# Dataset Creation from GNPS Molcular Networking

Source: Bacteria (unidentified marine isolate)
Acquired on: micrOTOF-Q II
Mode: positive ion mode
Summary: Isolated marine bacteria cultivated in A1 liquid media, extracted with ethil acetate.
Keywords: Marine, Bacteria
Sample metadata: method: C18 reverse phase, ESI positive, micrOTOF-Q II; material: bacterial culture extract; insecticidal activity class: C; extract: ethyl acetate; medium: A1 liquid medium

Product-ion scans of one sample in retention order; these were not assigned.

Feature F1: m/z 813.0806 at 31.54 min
273.1802(60) 291.2127(44) 302.7313(29) 331.7261(34) 389.2431(31) 439.1263(31) 447.2883(99) 448.3044(30) 505.3124(30) 506.3361(33) 563.3657(100) 564.3626(54) 603.3928(28) 621.4045(60) 622.4417(43) 679.4712(43) 738.5217(60) 795.5619(30)

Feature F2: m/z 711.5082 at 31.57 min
117.0887(9) 133.0841(24) 265.1660(10) 295.6877(13) 309.1920(10) 313.3089(35) 341.7751(16) 342.2758(8) 349.1823(10) 353.2198(10) 357.3364(20) 371.1640(9) 590.8641(11) 591.3646(11) 702.9896(59) 703.4905(34) 703.9962(17) 711.5019(100)

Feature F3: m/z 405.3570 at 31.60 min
96.0496(9) 105.0350(13) 136.0176(13) 145.1032(11) 261.1289(11) 262.0817(43) 263.0909(12) 263.2262(11) 276.1060(26) 277.0995(19) 283.2582(100) 284.2588(19) 297.2663(12) 299.2743(10) 330.2172(11) 347.3365(11) 369.3308(10) 403.3444(11)

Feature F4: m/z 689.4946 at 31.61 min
133.0837(46) 265.1660(23) 295.6978(22) 313.3035(74) 341.3401(36) 341.7772(43) 342.2787(29) 353.2204(27) 357.3408(47) 421.2877(26) 568.8464(34) 635.4051(46) 670.5170(22) 680.9653(55) 681.4794(56) 686.5446(34) 687.5450(42) 689.4886(100)

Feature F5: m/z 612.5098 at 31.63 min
257.2431(38) 300.1513(39) 301.2759(47) 302.2666(33) 309.2736(71) 310.2835(81) 355.0710(61) 357.0739(26) 363.3017(43) 368.3878(100) 369.3978(33) 390.2763(34) 403.3409(86) 411.3710(34) 415.2523(29) 595.4780(85) 596.4967(29) 610.5948(25)

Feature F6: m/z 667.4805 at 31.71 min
117.0875(38) 133.0868(80) 265.1664(39) 295.6927(30) 309.1973(34) 313.3093(99) 314.3163(23) 341.7724(49) 353.2206(37) 357.3359(69) 358.3386(24) 367.3596(33) 397.2436(27) 546.8364(42) 658.9588(56) 659.4631(67) 659.9659(30) 667.4734(100)

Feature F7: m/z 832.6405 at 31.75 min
95.0854(7) 109.0955(7) 271.1743(8) 283.2831(16) 284.2826(13) 285.2689(7) 297.2743(9) 309.2233(13) 330.2397(14) 341.3386(33) 342.3259(8) 358.7916(8) 364.3378(11) 369.3686(11) 485.3009(8) 732.5607(9) 815.5803(10) 832.6342(100)

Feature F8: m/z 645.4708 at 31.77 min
117.0882(28) 133.0866(44) 265.1617(50) 295.6875(24) 309.1882(67) 311.3249(29) 313.3080(100) 341.7710(52) 353.2092(50) 357.3341(75) 358.3315(28) 363.7918(35) 397.2354(27) 459.2833(30) 626.4915(27) 636.9569(29) 637.9453(26) 643.4836(34)

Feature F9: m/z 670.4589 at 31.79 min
117.0898(35) 133.0839(100) 265.1639(28) 295.6853(29) 309.1924(32) 313.3077(73) 314.3125(28) 341.7723(38) 357.3297(64) 363.7894(32) 397.2448(38) 547.3328(49) 658.9618(29) 659.4687(83) 667.4822(41) 667.9733(80) 668.4787(54) 668.6092(43)

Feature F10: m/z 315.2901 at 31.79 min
91.0546(34) 107.1040(45) 135.8736(31) 145.0953(34) 234.0133(15) 280.2375(34) 284.0766(25) 286.9313(5) 290.3462(17) 295.2876(30) 296.2220(48) 297.2819(24) 312.3485(44) 313.2154(100) 313.3448(34)

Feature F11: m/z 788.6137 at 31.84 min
115.0755(2) 117.0836(1) 275.2125(1) 301.2636(3) 311.3177(4) 313.7402(1) 369.3696(4) 370.3732(3) 426.3698(1) 427.4209(1) 540.4094(1) 543.4971(1) 581.3802(1) 584.4441(1) 598.4412(2) 635.2998(1) 772.5692(1) 788.6092(100)

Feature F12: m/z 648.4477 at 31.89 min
89.0532(25) 117.0847(28) 133.0854(84) 265.1711(34) 295.6951(24) 309.1903(63) 313.3075(100) 341.7790(30) 342.2708(35) 353.2160(26) 357.3359(66) 358.3365(35) 363.7859(24) 371.2299(28) 397.2459(29) 645.4723(25) 645.9664(46) 648.4543(28)

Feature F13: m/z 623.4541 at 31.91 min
117.0874(31) 133.0861(61) 265.1645(47) 283.1775(20) 309.1892(41) 313.3062(100) 314.3138(20) 353.2155(35) 357.3367(61) 358.3413(22) 363.7865(20) 397.2389(35) 441.2686(18) 494.2928(26) 502.8133(25) 503.3162(23) 615.4365(19) 623.4517(31)

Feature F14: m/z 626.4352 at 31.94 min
117.0910(26) 133.0847(65) 285.0066(17) 299.0623(25) 309.1908(25) 313.3094(49) 314.3151(17) 353.2184(19) 355.0659(85) 356.0703(26) 357.3365(32) 371.0985(100) 372.1016(28) 429.0889(31) 445.1227(18) 614.9368(15) 615.4403(22) 623.9546(15)

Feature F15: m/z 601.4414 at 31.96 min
117.0915(32) 133.0871(75) 265.1640(44) 283.1816(21) 295.6860(19) 309.1938(46) 313.3083(100) 327.2011(32) 353.2167(64) 357.3358(97) 358.3435(31) 397.2534(21) 415.2538(33) 441.2687(37) 459.2792(22) 472.2855(49) 480.7935(28) 591.3516(29)

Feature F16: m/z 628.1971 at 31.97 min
266.9995(7) 281.0499(11) 283.0338(7) 285.0093(17) 297.0818(15) 299.0625(32) 300.0613(7) 355.0692(77) 356.0698(23) 357.0692(14) 359.0294(6) 371.1006(100) 372.1018(36) 373.0956(21) 429.0885(20) 430.0884(9) 445.1173(19) 446.1208(8)

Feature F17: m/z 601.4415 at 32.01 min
89.0549(16) 117.0873(25) 133.0841(100) 265.1631(22) 283.1715(17) 309.1899(40) 313.3102(77) 314.3115(25) 353.2162(46) 357.3349(60) 371.2282(17) 397.2442(35) 472.2840(15) 480.8029(20) 547.3254(15) 591.3553(15) 592.9205(17) 601.4337(15)

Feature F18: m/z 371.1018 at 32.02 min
100.0727(8) 107.0748(8) 117.0624(4) 128.1019(6) 248.9833(5) 257.2563(6) 285.0063(10) 286.0009(7) 324.2632(4) 340.3068(6) 352.4129(4) 355.0616(7) 355.3004(7) 356.0716(8) 357.0764(9) 368.4093(28) 369.2967(31) 369.4133(100)

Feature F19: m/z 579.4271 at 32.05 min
117.0871(44) 133.0853(100) 177.1122(17) 265.1635(20) 283.1747(24) 299.2950(27) 309.1886(65) 311.2515(16) 313.3081(87) 314.3090(26) 327.1991(18) 353.2139(37) 357.3366(55) 367.3554(31) 397.2473(35) 441.2737(18) 450.7696(19) 547.3307(21)

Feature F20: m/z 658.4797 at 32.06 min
97.0926(30) 117.0836(43) 133.0828(53) 265.1648(38) 283.1755(30) 283.2852(25) 285.2703(32) 291.2166(42) 295.6903(38) 309.1906(51) 339.3276(37) 459.2872(64) 489.4036(23) 639.5082(50) 640.5052(25) 641.4916(33) 656.5338(90) 658.4868(100)

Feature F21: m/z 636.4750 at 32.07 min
115.0739(30) 117.0867(78) 262.1902(34) 283.2700(64) 291.2195(54) 309.2185(16) 311.2934(100) 349.2584(48) 350.2669(16) 367.2644(40) 407.3003(43) 425.3025(20) 465.3380(53) 523.3846(22) 614.4466(15) 617.4262(24) 634.5892(22) 634.6974(20)

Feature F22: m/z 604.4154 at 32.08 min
109.1038(23) 133.0883(40) 269.2867(30) 309.1947(38) 311.2059(22) 313.3054(100) 314.3113(28) 317.7177(26) 322.2383(31) 354.2129(22) 357.3394(59) 358.3427(22) 377.2057(31) 417.2477(25) 591.3500(32) 602.4626(30) 602.5797(30) 604.4091(51)

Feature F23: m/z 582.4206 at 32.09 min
117.0886(31) 133.0866(100) 283.1701(41) 283.2554(25) 299.2929(38) 309.1908(31) 313.3103(74) 314.3030(42) 327.1994(31) 353.2279(28) 354.2281(23) 357.3356(58) 358.3387(28) 371.2302(45) 377.2182(22) 397.2399(30) 421.2413(25) 479.3856(27)

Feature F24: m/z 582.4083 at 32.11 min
117.0927(23) 133.0838(77) 309.1914(30) 313.3067(100) 314.3143(30) 327.2040(23) 353.2166(30) 357.3319(77) 358.3424(21) 371.2253(30) 377.2220(21) 397.2416(18) 419.3715(15) 421.2396(16) 459.2726(26) 461.2629(18) 565.4247(16) 580.5375(21)

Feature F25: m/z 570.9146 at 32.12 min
105.0638(45) 283.1750(21) 309.1989(22) 311.2948(20) 327.1952(33) 371.2191(100) 372.2264(36) 411.3231(22) 426.3864(37) 537.3978(26) 551.4586(29) 552.4462(35) 553.4515(44) 555.4108(23) 567.6242(30) 568.4836(33) 568.6167(69) 569.1661(23)

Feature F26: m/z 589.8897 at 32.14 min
114.0897(27) 121.0727(35) 283.7364(28) 298.3325(39) 311.3125(28) 313.2720(31) 393.3250(32) 397.2760(38) 412.3111(28) 427.3495(29) 491.3723(32) 507.3577(34) 538.4288(26) 545.3920(33) 570.4523(53) 573.4045(100) 587.4025(69) 587.5779(58)

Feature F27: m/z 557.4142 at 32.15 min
117.0894(22) 133.0850(100) 265.1629(27) 283.1769(25) 309.1904(49) 313.3076(71) 314.3086(17) 327.2022(21) 353.2165(46) 357.3341(36) 371.2255(16) 397.2417(48) 428.2582(21) 428.7607(16) 441.2644(15) 459.2819(20) 503.3047(33) 547.3330(28)

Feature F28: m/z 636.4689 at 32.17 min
115.0730(45) 117.0883(84) 283.2620(28) 291.2199(100) 311.2980(56) 328.7568(24) 339.3170(25) 349.2545(51) 371.2291(24) 383.3478(23) 407.3013(37) 425.3092(26) 447.2957(29) 465.3417(33) 483.3427(33) 616.4529(24) 634.4550(35) 634.6292(22)

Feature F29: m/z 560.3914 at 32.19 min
113.0547(21) 117.0875(30) 133.0838(100) 265.1670(27) 309.1983(41) 313.3101(90) 314.3105(23) 327.1956(32) 333.1895(27) 353.2169(54) 355.2433(20) 357.3320(61) 358.3406(26) 377.2201(25) 397.2375(35) 463.3980(20) 547.3234(27) 558.4868(21)

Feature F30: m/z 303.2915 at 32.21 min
105.0802(100) 147.0549(29) 284.8683(74) 288.1322(89) 300.9488(63) 301.1734(87) 301.6892(24)

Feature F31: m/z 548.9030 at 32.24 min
101.0634(9) 121.0925(10) 294.3215(16) 296.3279(79) 297.2527(8) 298.3452(100) 299.3511(29) 309.1932(12) 336.1856(10) 382.2434(11) 383.2967(13) 384.3284(8) 391.3409(8) 397.2540(8) 532.4139(16) 533.4214(16) 546.4025(10) 546.5825(26)

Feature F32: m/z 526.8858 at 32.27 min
99.0387(5) 101.0695(5) 133.0869(6) 300.3481(7) 305.2169(7) 315.2922(21) 316.2878(8) 327.2057(18) 329.1985(6) 349.2998(5) 358.3430(5) 507.4250(12) 508.4138(7) 509.3979(9) 523.5840(19) 524.4301(15) 524.5999(100) 525.3757(14)

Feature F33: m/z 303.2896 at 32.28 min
90.9467(19) 91.0480(61) 93.0749(21) 109.0273(19) 121.0906(100) 131.0826(69) 272.1998(56) 287.2348(74)

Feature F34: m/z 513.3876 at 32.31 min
117.0881(41) 133.0876(100) 283.1635(21) 309.1900(41) 313.3055(33) 327.1966(60) 353.2113(42) 371.2440(28) 384.2318(28) 397.2307(25) 415.2448(26) 459.2822(38) 463.3924(22) 471.0987(82) 473.0900(50) 495.3939(25) 503.3088(60) 513.3944(33)

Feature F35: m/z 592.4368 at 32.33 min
95.0820(57) 109.1041(69) 111.1150(79) 309.0560(49) 309.2115(98) 310.2862(59) 339.3193(99) 353.2193(53) 383.3601(76) 393.3089(60) 398.2526(44) 547.3237(49) 573.4071(68) 574.4166(61) 577.4391(47) 589.0910(56) 590.4348(97) 590.5674(100)

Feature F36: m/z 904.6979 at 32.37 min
115.1060(74) 173.1557(76) 267.1790(62) 306.1871(76) 347.2717(65) 353.8069(88) 381.2846(64) 395.8492(71) 464.2921(65) 503.3446(80) 523.5646(61) 545.3115(64) 631.5644(61) 698.6254(64) 770.7963(68) 793.5626(65) 811.5858(65) 889.6489(100)

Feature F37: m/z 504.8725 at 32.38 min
95.0762(23) 107.0915(26) 116.0754(24) 255.2483(25) 276.1125(23) 327.2859(37) 344.9637(23) 348.2607(25) 420.3514(25) 432.2697(36) 433.3033(36) 458.1548(25) 460.4065(26) 469.3484(24) 485.3815(40) 488.3274(59) 491.4246(23) 502.4207(100)

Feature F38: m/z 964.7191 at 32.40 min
97.1001(3) 111.1135(5) 117.0930(4) 133.0878(14) 280.1704(2) 313.3001(3) 335.7370(3) 353.8185(2) 357.3529(2) 365.7777(2) 397.2543(3) 476.3322(3) 723.4208(2) 899.4818(3) 947.6632(6) 948.6796(23) 949.6822(8) 964.7094(100)

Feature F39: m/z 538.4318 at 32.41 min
103.0362(1) 284.3294(4) 285.3328(1) 298.3431(5) 299.3501(1) 521.4005(1) 536.6098(100)

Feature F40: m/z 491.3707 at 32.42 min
103.0593(60) 117.0864(43) 130.1604(53) 151.0766(35) 262.1619(38) 283.1733(84) 313.3087(100) 315.2863(35) 318.1901(42) 331.3199(35) 357.3543(52) 375.3458(40) 454.3554(48) 459.3019(43) 465.4224(37) 477.3747(81) 488.4574(40) 489.3872(71)

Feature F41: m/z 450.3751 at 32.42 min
103.0438(58) 108.0435(20) 111.0689(16) 151.1016(17) 156.0733(17) 266.1932(22) 279.2507(28) 285.2653(24) 313.3106(60) 339.3371(17) 347.3120(100) 356.2501(18) 387.3440(16) 391.3349(25) 412.3788(30) 430.3455(23) 433.3589(37) 434.3660(23)

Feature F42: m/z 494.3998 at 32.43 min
103.0440(91) 111.1211(15) 112.1051(15) 133.0885(33) 253.1261(18) 283.2581(23) 313.2959(31) 333.1863(23) 352.3592(19) 357.3245(38) 381.8972(15) 391.3251(25) 421.2466(18) 429.3680(17) 448.2607(15) 477.3712(100) 492.4467(79) 492.5811(18)

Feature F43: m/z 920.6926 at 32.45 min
111.1139(23) 115.0789(18) 117.0896(23) 133.0773(18) 302.2151(27) 313.3080(29) 345.7330(21) 365.7575(19) 370.3727(30) 382.8351(21) 391.3040(20) 412.8597(18) 440.3057(21) 516.4897(20) 828.1492(20) 904.6607(30) 905.6669(100) 906.6526(44)

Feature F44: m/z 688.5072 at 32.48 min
283.2618(54) 292.2304(30) 311.2978(96) 341.3388(48) 397.2154(100) 399.3821(33) 415.2346(61) 430.0854(60) 431.0836(63) 432.0846(41) 483.3556(75) 550.4593(31) 590.4341(32) 653.4590(73) 654.4645(27) 686.2074(29) 686.5255(30) 688.5046(81)

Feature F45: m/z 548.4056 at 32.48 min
105.0762(8) 136.0729(7) 277.0615(6) 280.2516(7) 296.3312(37) 297.2786(25) 298.3457(100) 299.3520(12) 309.2784(7) 312.3500(7) 320.1386(7) 349.1877(8) 403.2271(16) 421.3833(10) 463.3747(7) 545.4900(10) 546.3984(16) 546.5131(14)

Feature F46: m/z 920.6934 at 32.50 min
117.0899(21) 133.0793(18) 221.0359(17) 280.1934(15) 309.1974(16) 325.3293(19) 344.7556(16) 356.1985(15) 387.3749(16) 403.2117(15) 428.4161(16) 441.2787(22) 469.8858(15) 494.1025(15) 904.6530(27) 905.6710(100) 906.6541(27) 907.6943(20)

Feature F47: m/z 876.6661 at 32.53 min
279.2219(9) 287.2597(11) 302.7127(10) 308.2655(11) 309.2129(13) 314.3138(13) 341.3393(15) 349.2507(10) 353.2105(15) 375.8111(10) 382.8252(17) 411.0490(9) 471.1013(100) 744.5576(10) 860.6426(64) 861.6358(31) 861.9854(11) 862.6257(20)

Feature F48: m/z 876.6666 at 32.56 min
117.1039(12) 133.0929(22) 134.0839(18) 265.1606(13) 283.3062(13) 311.3388(10) 313.3057(13) 341.3286(14) 371.1633(12) 382.8251(14) 399.3929(12) 471.1053(81) 472.1061(17) 860.6360(100) 861.6294(65) 861.8106(17) 862.6559(18) 876.6544(50)

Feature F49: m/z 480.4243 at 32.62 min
103.0763(20) 111.1135(22) 271.2609(55) 285.2882(27) 311.2996(13) 329.2994(100) 330.3101(13) 347.3163(14) 387.3358(29) 405.3522(24) 439.1345(54) 441.1347(50) 442.1205(21) 463.4034(52) 464.3961(29) 465.3801(13) 478.4128(25) 480.4241(33)

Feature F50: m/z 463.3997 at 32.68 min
93.0678(50) 103.0670(38) 115.0909(44) 116.0768(39) 129.0892(58) 329.3119(96) 350.3611(39) 365.3189(74) 382.3339(46) 387.2724(48) 425.1418(37) 427.3373(86) 428.3629(55) 430.3948(43) 446.2187(43) 449.3748(100) 461.3163(54) 463.3991(81)

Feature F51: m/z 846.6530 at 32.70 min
113.0587(13) 116.0520(12) 133.0980(15) 301.2654(17) 308.2387(15) 309.7787(12) 341.3402(16) 342.7556(14) 343.2671(12) 353.7271(13) 367.8205(13) 369.3574(19) 371.7936(15) 433.3201(16) 471.0970(24) 472.0992(13) 473.0851(19) 846.6412(100)

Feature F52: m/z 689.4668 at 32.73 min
125.0926(21) 357.0656(24) 421.2953(43) 429.0861(19) 430.0915(21) 431.0855(58) 432.0806(38) 433.0801(19) 461.3226(75) 462.3307(21) 617.4013(53) 618.4055(19) 635.4139(100) 636.4246(40) 653.4213(36) 654.4315(17) 686.1976(18) 687.1993(45)

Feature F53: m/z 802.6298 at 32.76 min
284.7072(3) 301.2658(5) 311.3204(5) 313.7329(4) 314.1751(3) 321.2570(3) 335.7592(7) 336.2581(9) 341.3297(4) 379.7809(4) 380.7633(4) 408.8090(6) 409.2924(4) 477.4920(3) 503.3045(3) 618.4019(4) 790.6115(5) 802.6190(100)

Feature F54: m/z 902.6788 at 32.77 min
120.0749(100) 283.3049(46) 300.2146(89) 305.2522(49) 307.2269(44) 310.2740(61) 314.7231(98) 339.7076(65) 399.2670(72) 423.3504(67) 429.2625(65) 460.2565(70) 637.4272(42) 681.5686(56) 723.1849(40) 731.5098(54) 799.6260(40) 888.8211(47)

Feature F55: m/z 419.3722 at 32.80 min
72.0697(51) 98.1037(23) 103.0699(34) 131.0822(39) 161.1347(32) 184.0135(17) 285.1331(17) 295.2203(18) 317.9593(27) 326.2781(38) 341.2587(100) 349.2618(32) 360.2546(31) 365.3254(41) 393.1382(40) 400.3238(30) 405.3623(44) 417.8593(24)

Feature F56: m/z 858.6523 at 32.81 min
97.0980(45) 111.1135(35) 121.1026(36) 129.0875(28) 271.2061(44) 318.1857(31) 369.3511(39) 371.2203(32) 407.2959(31) 419.3778(26) 637.4073(25) 659.4545(25) 791.6439(28) 810.4530(30) 842.6268(87) 843.6684(50) 844.6630(30) 858.6503(100)

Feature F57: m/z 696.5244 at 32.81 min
115.0820(4) 309.2038(6) 313.3081(14) 357.3346(11) 379.3286(4) 380.3181(4) 397.3490(3) 398.3421(3) 459.2795(12) 551.4528(4) 639.5034(3) 683.5279(100) 684.5408(4) 693.4213(8) 693.6198(26) 694.4220(8) 694.6197(29) 696.5244(38)

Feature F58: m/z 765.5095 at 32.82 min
101.0537(4) 115.0838(5) 299.7196(4) 311.2714(4) 341.3415(7) 369.3512(4) 372.3560(6) 392.3005(4) 395.3233(7) 397.2816(7) 464.3557(4) 502.8413(4) 523.3774(4) 544.5184(4) 621.4136(4) 749.5257(6) 763.5547(5) 765.5078(100)

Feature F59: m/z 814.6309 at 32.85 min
97.0970(19) 111.1138(17) 133.0894(33) 298.2119(19) 299.7278(19) 337.2975(21) 342.2786(17) 353.2224(19) 355.2267(18) 451.3547(25) 464.6747(20) 500.4604(18) 520.4890(21) 572.6956(20) 797.6133(58) 798.6104(100) 799.5985(23) 800.6390(35)

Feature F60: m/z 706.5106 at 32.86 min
101.0638(2) 115.0914(2) 117.0828(4) 273.1992(2) 293.7133(2) 406.1861(2) 412.2564(2) 429.3383(2) 458.2894(2) 463.1642(2) 686.5338(8) 689.5035(2) 701.5239(2) 703.5641(11) 704.5568(4) 704.7906(3) 704.9984(2) 706.5137(100)

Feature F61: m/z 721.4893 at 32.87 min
109.1130(2) 115.0883(6) 116.0696(3) 130.1547(2) 133.0971(2) 338.7702(2) 341.3308(2) 363.3381(2) 386.8033(2) 405.3617(4) 406.3228(3) 423.3521(8) 425.3485(3) 448.3527(2) 701.6181(2) 702.6230(4) 719.6246(100) 721.4840(50)

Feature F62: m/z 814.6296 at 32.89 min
291.2061(8) 309.1878(17) 320.2571(8) 324.7583(10) 331.2214(11) 345.2770(9) 348.0743(8) 354.3012(9) 371.3584(8) 375.7470(8) 548.3264(11) 736.5673(8) 764.5137(8) 797.5889(28) 798.5946(32) 799.5901(24) 805.0535(8) 814.6268(100)

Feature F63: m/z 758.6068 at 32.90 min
262.7039(1) 269.2022(2) 280.1929(1) 283.2552(1) 301.2770(5) 306.7309(5) 311.3005(2) 312.3175(1) 341.3335(2) 346.3013(1) 367.2260(2) 369.3651(1) 389.3121(1) 442.3115(1) 472.3136(1) 495.3858(2) 554.4413(1) 758.5970(100)

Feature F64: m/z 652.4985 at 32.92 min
133.0853(3) 265.1579(2) 309.1924(4) 310.2715(1) 311.2942(3) 312.2991(2) 313.3082(14) 353.2164(2) 357.3348(15) 401.3604(1) 415.2497(19) 551.4501(3) 595.4714(6) 636.4956(1) 639.4997(100) 640.5140(3) 650.6498(1) 652.5016(11)

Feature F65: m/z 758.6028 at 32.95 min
111.1309(1) 117.0851(1) 277.7104(1) 278.2215(1) 301.2730(3) 302.2770(1) 306.7382(3) 307.2390(1) 309.1848(1) 335.7550(1) 369.3683(1) 477.3777(1) 495.3842(2) 535.4126(1) 536.4250(1) 754.6215(1) 758.5947(100)

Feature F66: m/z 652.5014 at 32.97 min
133.0833(5) 309.1940(4) 309.2747(4) 311.2880(9) 313.3087(14) 327.1994(3) 353.2196(4) 357.3351(9) 371.2225(3) 397.2400(2) 415.2560(15) 551.4484(2) 595.4879(3) 633.4734(2) 639.5004(100) 640.4869(3) 650.4940(2) 652.5048(9)

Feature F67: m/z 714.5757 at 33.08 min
115.1045(1) 257.2482(1) 279.1913(1) 292.2225(1) 301.2722(5) 302.2760(1) 323.2056(1) 345.2993(1) 399.3688(1) 406.3364(1) 407.3320(1) 433.3532(1) 451.3561(2) 491.4079(1) 492.3956(1) 493.2461(1) 509.3947(1) 714.5708(100)

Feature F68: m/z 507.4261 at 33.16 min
284.1741(23) 310.2522(23) 311.2921(29) 322.2521(24) 326.0432(21) 331.2645(21) 351.3235(21) 379.3399(23) 392.3481(22) 426.3392(21) 442.1414(33) 460.1621(31) 463.3892(100) 464.3976(24) 492.4034(27) 504.4645(23) 505.3164(41) 505.4485(49)

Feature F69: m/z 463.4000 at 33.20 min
131.9185(23) 265.1764(26) 277.2238(36) 283.2633(30) 284.2573(31) 313.3115(31) 341.2693(29) 354.2145(34) 376.3465(28) 381.2400(28) 391.3500(32) 392.2515(37) 409.3134(34) 419.3847(100) 436.8756(25) 447.4451(31) 460.3844(27) 461.3880(53)

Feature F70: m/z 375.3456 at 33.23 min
108.0472(35) 124.0712(64) 126.0565(61) 130.1510(42) 138.0876(100) 243.1022(10) 265.0394(40) 265.1567(50) 268.2212(72) 283.2786(43) 298.1359(58) 301.1844(40) 356.9496(18) 359.0776(36) 361.3327(51) 373.2380(65) 373.7217(22)

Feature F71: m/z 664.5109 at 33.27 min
115.0733(41) 117.0905(51) 291.2209(47) 300.2314(32) 327.7542(31) 347.2689(36) 367.2625(44) 407.3027(100) 447.3042(36) 465.3376(57) 482.3607(28) 483.3551(31) 545.3856(32) 563.3605(34) 621.4048(42) 657.4822(32) 661.4791(29) 662.4935(43)

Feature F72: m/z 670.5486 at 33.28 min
273.1674(1) 279.1878(1) 283.2747(1) 301.2724(13) 302.2765(3) 371.2352(1) 389.3170(1) 405.3137(1) 407.3370(3) 447.3686(3) 448.3590(1) 505.3872(1) 565.4676(1) 619.4109(1) 652.6234(2) 653.6026(1) 668.5110(1) 670.5439(100)

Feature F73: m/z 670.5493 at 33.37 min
97.0988(1) 117.0933(1) 257.2483(1) 279.1836(1) 280.1785(1) 301.2724(17) 302.2776(2) 389.3245(1) 390.3166(1) 407.3342(3) 408.3373(1) 447.3659(4) 448.3649(1) 465.3860(1) 523.4276(1) 652.6263(1) 670.5441(100)

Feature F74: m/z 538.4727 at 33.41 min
130.1583(18) 271.2620(35) 285.2684(14) 310.3036(13) 315.1837(10) 329.3056(58) 330.0328(10) 330.3203(13) 387.3327(29) 396.2675(11) 413.1617(10) 463.3827(22) 465.3713(10) 488.5413(10) 521.4266(20) 523.4385(17) 536.2751(10) 536.6108(100)
